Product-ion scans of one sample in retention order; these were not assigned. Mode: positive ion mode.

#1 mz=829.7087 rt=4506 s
183.962=100
299.091=2
551.512=3
688.751=5
769.704=2
770.529=3
771.613=3
793.700=2
811.817=31

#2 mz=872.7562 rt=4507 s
184.015=14
185.071=4
210.147=5
269.227=3
287.206=5
313.265=3
549.637=2
551.551=45
573.591=9
575.513=46
577.634=11
599.480=56
601.564=8
627.635=5
837.848=9
854.801=6
855.787=100
856.615=6

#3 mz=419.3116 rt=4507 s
100.111=14
149.022=100
166.976=4
172.218=5
172.902=4
222.021=5
236.083=4
287.890=5
361.016=21
376.982=5
419.316=17

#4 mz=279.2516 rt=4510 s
98.096=12
110.096=8
113.107=5
124.111=93
125.106=4
127.122=4
138.127=42
139.122=31
140.106=3
141.138=6
149.022=8
150.127=40
153.137=21
164.142=100
165.137=10
167.153=6
178.157=8
179.153=13
190.157=6
193.168=4
196.179=7
207.184=55
219.184=3
221.200=8
222.195=62
236.210=79
262.226=20
279.255=83

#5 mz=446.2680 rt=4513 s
109.132=4
128.109=3
140.124=6
141.089=2
175.122=2
178.151=2
201.116=4
254.322=3
289.270=3
299.034=3
308.227=7
311.306=3
313.213=3
329.222=4
342.102=6
350.345=3
371.229=3
374.305=4
386.110=5
387.042=7
387.959=4
402.467=2
410.355=4
411.319=7
428.268=54
429.182=54
430.081=100
430.975=4

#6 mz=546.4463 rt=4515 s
142.133=4
156.122=16
177.145=2
181.089=3
210.127=3
295.026=3
310.194=4
310.985=3
349.263=2
383.394=2
389.187=3
390.400=3
416.212=3
429.344=3
431.407=5
433.527=3
446.348=5
447.334=100
470.329=6
487.441=3
488.331=7
500.517=3
502.502=2
510.496=4
511.507=3
528.424=41
529.388=61
530.398=3

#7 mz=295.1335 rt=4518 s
99.113=5
123.093=9
137.063=7
140.087=6
149.116=6
159.062=6
164.213=6
165.148=7
177.164=6
179.033=6
180.163=5
197.180=4
207.096=8
220.257=10
222.182=14
223.152=22
235.110=20
236.108=5
237.076=36
238.122=25
239.207=5
249.150=7
251.197=5
252.191=13
253.049=8
259.150=7
277.152=100
278.225=17

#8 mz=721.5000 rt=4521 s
184.003=100
185.054=23
353.274=6
427.371=5
439.312=5
458.311=5
465.363=7
479.479=7
483.372=7
497.483=6
519.549=5
537.666=15
551.528=6
552.455=5
573.494=5
577.560=7
579.426=6
580.639=14
585.353=5
597.586=5
645.030=5
647.024=6
661.597=15
663.448=15
667.660=6
680.678=5
703.660=50
704.511=7

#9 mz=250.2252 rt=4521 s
138.105=100
140.127=13
152.174=3
153.123=21
178.152=45
179.131=25
190.116=31
192.204=3
193.150=42
208.208=4
232.163=12
233.195=8

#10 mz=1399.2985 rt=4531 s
339.282=4
483.542=4
484.412=4
491.897=4
518.473=6
549.529=6
578.630=6
590.483=4
625.577=7
640.535=6
682.661=6
761.907=4
816.339=4
818.065=5
824.816=6
857.910=5
891.790=6
954.895=6
1010.928=4
1090.794=7
1147.602=7
1191.091=6
1273.299=6
1301.069=4
1313.229=4
1381.427=5
1383.346=100
1399.297=31

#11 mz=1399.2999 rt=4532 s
299.239=6
407.367=4
425.217=4
477.663=7
483.592=4
571.419=4
587.476=4
613.834=7
681.733=5
737.807=6
747.898=5
815.730=5
886.085=11
891.987=4
949.987=4
980.845=4
1048.074=4
1054.089=4
1090.032=8
1104.090=7
1146.088=4
1146.962=5
1211.301=5
1226.325=7
1282.861=5
1363.346=4
1365.989=4
1382.257=100

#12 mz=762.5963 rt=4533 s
183.995=90
185.066=11
186.020=3
524.485=2
607.468=6
621.620=5
663.449=100
704.624=3
719.515=2
744.650=7
745.721=7

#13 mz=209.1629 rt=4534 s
85.083=6
95.075=3
99.099=7
100.861=3
111.150=4
112.145=3
119.119=3
123.087=3
125.148=5
126.033=7
135.108=5
137.123=3
138.061=7
139.031=4
140.079=3
149.042=17
150.069=5
151.165=14
152.062=90
163.181=12
166.143=5
167.005=14
173.157=2
191.175=100
192.017=32

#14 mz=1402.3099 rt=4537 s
318.257=10
384.355=17
630.753=11
702.299=12
761.793=10
790.747=9
792.877=10
803.856=10
914.102=9
943.875=12
989.785=11
1028.036=16
1075.094=9
1087.939=9
1092.270=9
1150.007=14
1152.959=10
1229.082=12
1270.126=11
1317.545=12
1340.532=12
1341.575=11
1342.678=9
1357.134=13
1367.477=8
1383.492=18
1384.493=55
1385.385=100

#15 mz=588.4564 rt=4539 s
142.064=79
156.091=13
175.201=8
255.249=10
265.766=8
315.212=12
332.201=11
351.941=10
377.428=7
383.322=10
384.182=13
390.232=7
406.369=7
447.809=13
464.296=8
501.310=11
509.433=8
518.652=9
526.100=8
527.461=12
528.469=26
529.428=11
530.331=30
552.636=10
553.531=12
569.780=7
570.426=100
571.498=67

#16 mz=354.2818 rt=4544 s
103.065=100
175.047=65
336.271=6
337.181=31

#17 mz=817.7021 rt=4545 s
184.009=100
184.964=12
185.993=6
799.692=24
800.769=7

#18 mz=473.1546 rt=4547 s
100.111=2
103.075=6
116.967=20
134.978=3
195.035=100
237.081=38
361.154=10
417.216=15

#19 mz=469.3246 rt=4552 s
123.095=4
137.174=4
155.040=3
185.187=4
194.993=3
213.101=5
227.251=4
267.108=3
285.222=4
287.098=4
312.114=4
323.233=4
329.210=23
329.999=6
359.186=3
364.269=3
367.346=3
369.307=6
379.250=3
409.294=19
410.329=7
411.304=12
433.328=6
434.340=5
437.250=3
451.304=100
452.344=22
461.245=11

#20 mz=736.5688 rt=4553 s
184.072=100
185.076=26
186.076=11

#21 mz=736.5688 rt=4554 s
183.998=100
185.014=36
186.030=16
439.422=6
491.512=4
496.393=3
498.378=3
519.478=6
547.445=5
595.628=4
663.516=16
676.514=3
701.631=4
718.634=15
719.718=6

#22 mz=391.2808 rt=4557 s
113.078=31
148.934=100
166.946=29
261.034=20
279.055=95
331.297=3
334.361=2
373.298=12
374.315=5

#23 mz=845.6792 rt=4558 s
183.995=100
184.969=14
524.586=3
548.613=3
600.548=2
660.691=2
785.564=2
826.925=3
827.745=16
828.779=9

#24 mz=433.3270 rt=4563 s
85.108=32
99.090=15
127.089=65
141.131=65
148.966=13
167.049=5
195.098=3
208.882=6
210.940=10
239.225=10
275.204=98
289.060=100
293.147=43
307.171=19
318.890=12
320.106=5
320.938=82
322.829=73
345.158=4
373.322=11
391.402=3
397.316=4
398.303=3
405.310=5
414.444=4
415.384=28
416.299=17
424.813=4

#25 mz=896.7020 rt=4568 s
183.967=25
287.166=2
293.159=7
311.166=7
313.207=5
549.578=5
550.590=2
551.500=100
552.353=3
575.503=26
577.455=7
597.574=7
599.619=16
601.586=7
623.564=40
625.547=3
811.663=2
861.697=9
878.173=2
878.809=6
879.753=77

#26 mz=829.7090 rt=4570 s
184.019=100
688.832=3
769.787=3
770.627=4
771.673=2
811.763=34
812.842=2

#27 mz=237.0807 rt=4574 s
116.882=2
116.967=63
117.970=29
134.977=6
178.121=5
195.034=43
196.038=100

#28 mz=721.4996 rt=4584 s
183.985=100
185.036=25
193.200=5
311.154=4
336.186=7
423.278=9
455.205=4
465.430=8
477.565=6
479.442=8
483.422=8
497.452=7
509.522=6
537.531=14
580.503=11
595.425=6
597.625=17
601.592=5
643.159=5
645.430=7
647.470=4
661.527=16
663.529=10
665.365=7
669.378=5
675.718=5
687.495=5
703.532=68

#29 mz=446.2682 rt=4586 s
100.135=20
111.118=5
137.135=5
139.108=6
153.088=6
195.109=5
196.045=5
207.183=6
237.124=6
289.172=6
290.283=9
311.161=5
329.047=6
334.271=5
342.150=12
370.349=5
372.174=7
383.377=4
386.247=14
388.353=6
390.240=9
404.303=15
411.368=9
418.471=5
428.294=100
429.358=89
430.151=95
437.452=6

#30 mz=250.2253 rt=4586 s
138.035=100
138.852=3
140.121=24
153.202=31
178.081=59
179.133=36
190.076=37
191.207=3
193.125=52
194.051=2
204.153=3
208.149=3
232.149=12
233.100=9

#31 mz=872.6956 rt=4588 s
183.968=19
185.034=3
210.130=7
287.197=3
549.515=3
551.536=41
573.576=12
575.524=43
577.610=9
599.598=50
600.551=2
601.558=6
627.586=5
687.708=3
812.673=2
837.771=8
854.609=9
855.759=100
856.834=3

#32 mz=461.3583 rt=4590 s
83.085=6
85.108=27
141.061=64
149.038=9
155.118=48
167.199=3
195.105=5
237.168=3
267.145=3
279.296=3
287.942=3
289.123=100
293.219=3
303.060=97
307.152=52
321.127=26
329.281=3
373.322=3
387.243=7
401.246=7
403.276=13
404.373=4
405.276=3
419.363=3
425.336=3
443.327=29
444.317=16
452.753=3

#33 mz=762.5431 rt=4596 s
184.013=100
184.996=11
186.091=4
378.310=2
607.514=8
621.518=4
663.465=100
664.549=5
702.695=2
719.583=3
744.726=8

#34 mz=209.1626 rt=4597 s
81.086=2
95.040=4
107.017=3
113.096=3
125.088=3
135.109=6
137.093=3
138.181=5
139.072=3
140.038=2
145.096=3
149.076=24
150.177=5
151.123=16
152.067=100
152.950=4
163.153=6
164.067=2
165.114=7
166.170=8
167.128=15
174.227=4
179.138=3
191.086=86
192.039=37

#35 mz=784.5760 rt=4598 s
184.043=100
185.002=6
186.103=2
364.377=3
421.461=2
539.608=2
601.562=3
643.561=9
724.514=6
725.642=25
726.638=11
749.706=3
765.930=3
766.727=13
767.477=4

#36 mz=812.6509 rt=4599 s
183.990=100
185.049=10
627.657=8
671.538=18
728.583=3
753.589=10
754.601=9
769.637=3
777.724=2
794.655=23
795.719=6

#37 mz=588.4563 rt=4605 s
142.010=31
245.231=5
251.171=8
264.189=6
281.113=7
295.965=6
304.235=6
328.783=5
382.345=5
425.222=5
447.411=7
489.427=5
494.357=8
512.459=13
514.350=6
528.342=14
529.173=14
530.267=31
543.689=7
544.763=6
546.445=5
547.756=10
552.515=8
553.435=7
554.433=6
570.471=100
571.534=44
579.927=5

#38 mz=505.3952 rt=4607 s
174.132=4
211.105=5
269.234=5
281.224=12
283.047=4
347.227=9
349.386=4
351.356=4
364.301=5
385.412=5
406.266=6
411.380=5
429.234=12
431.308=5
433.438=4
436.819=6
445.453=16
446.226=5
447.349=14
449.492=8
460.441=4
463.222=9
469.548=10
475.696=6
477.399=6
487.423=100
488.330=52
489.285=5

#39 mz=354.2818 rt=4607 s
103.058=100
175.061=66
336.260=7
337.212=29

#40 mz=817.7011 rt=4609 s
183.998=100
185.044=12
186.124=4
799.681=21
800.706=6

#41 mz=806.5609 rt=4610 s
184.045=100
385.276=3
390.323=4
392.236=2
414.286=2
415.305=2
417.457=4
420.421=3
507.350=3
533.450=2
561.481=2
578.522=3
623.627=4
624.629=2
647.561=3
663.991=2
664.606=2
665.628=11
677.968=3
682.766=30
683.755=8
746.689=4
747.518=33
748.526=45
770.768=4
771.679=2
788.720=22
789.823=12

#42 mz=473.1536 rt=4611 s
100.111=4
103.075=8
104.078=2
116.967=21
134.977=3
195.034=100
237.081=38
361.153=9
417.215=17

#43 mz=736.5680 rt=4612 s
184.072=100
185.075=25
186.076=11

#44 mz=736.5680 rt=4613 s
184.016=100
185.072=27
186.037=10
439.385=5
491.530=3
497.344=2
498.582=3
519.488=7
552.671=2
663.317=9
676.668=3
701.764=4
718.505=19
719.584=8

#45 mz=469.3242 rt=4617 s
123.087=2
170.179=1
237.265=2
239.059=1
267.281=1
295.260=1
323.235=1
329.270=5
339.410=1
342.148=1
371.252=1
383.122=1
384.097=1
396.318=1
408.495=1
409.415=8
410.454=2
411.305=4
412.485=2
413.166=1
426.209=1
433.400=1
435.381=1
451.339=19
452.306=9
453.096=1
460.825=1
469.324=100

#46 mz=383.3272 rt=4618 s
123.089=6
135.021=5
137.056=6
161.140=7
163.138=11
167.085=4
175.100=15
191.101=4
203.163=5
227.158=5
229.161=4
247.147=43
253.117=8
257.184=5
271.239=7
301.358=5
309.125=5
323.189=14
325.291=8
327.171=31
328.170=10
337.309=6
341.339=4
347.341=5
348.875=5
355.303=10
365.248=100
366.266=14

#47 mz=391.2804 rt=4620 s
113.077=39
148.958=91
166.896=22
233.259=2
260.989=18
279.051=100
331.166=3
373.220=10
374.217=5

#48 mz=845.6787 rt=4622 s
183.998=100
185.018=17
600.633=3
704.695=3
785.784=2
827.740=13
828.693=9

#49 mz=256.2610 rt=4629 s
126.162=6
127.039=3
136.118=6
140.011=10
141.074=3
142.109=9
153.105=6
154.134=10
156.177=24
161.106=7
165.153=8
168.184=3
178.130=5
195.172=5
196.212=100
197.234=7
199.203=13
209.234=10
210.181=5
212.140=6
213.133=5
214.059=10
220.258=19
221.272=5
222.056=7
225.026=3
238.212=83
239.167=21

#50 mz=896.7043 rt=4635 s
184.009=34
293.227=3
311.249=8
313.269=5
528.507=4
549.610=7
550.572=2
551.554=100
575.567=27
577.647=13
595.554=3
597.564=9
599.582=23
601.570=5
623.521=43
625.542=4
651.698=4
711.517=3
811.877=3
838.786=4
861.848=10
878.815=12
879.783=93
880.647=3

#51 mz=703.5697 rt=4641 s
184.026=100
184.840=2
339.263=5
340.373=3
364.249=12
365.247=13
685.556=29
686.530=3

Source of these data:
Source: Mus musculus
Run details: strain: C57BL/6J; material: lung; method: LC-MS/MS lipidomics, HSS T3 column, Velos Orbitrap, positive mode
Data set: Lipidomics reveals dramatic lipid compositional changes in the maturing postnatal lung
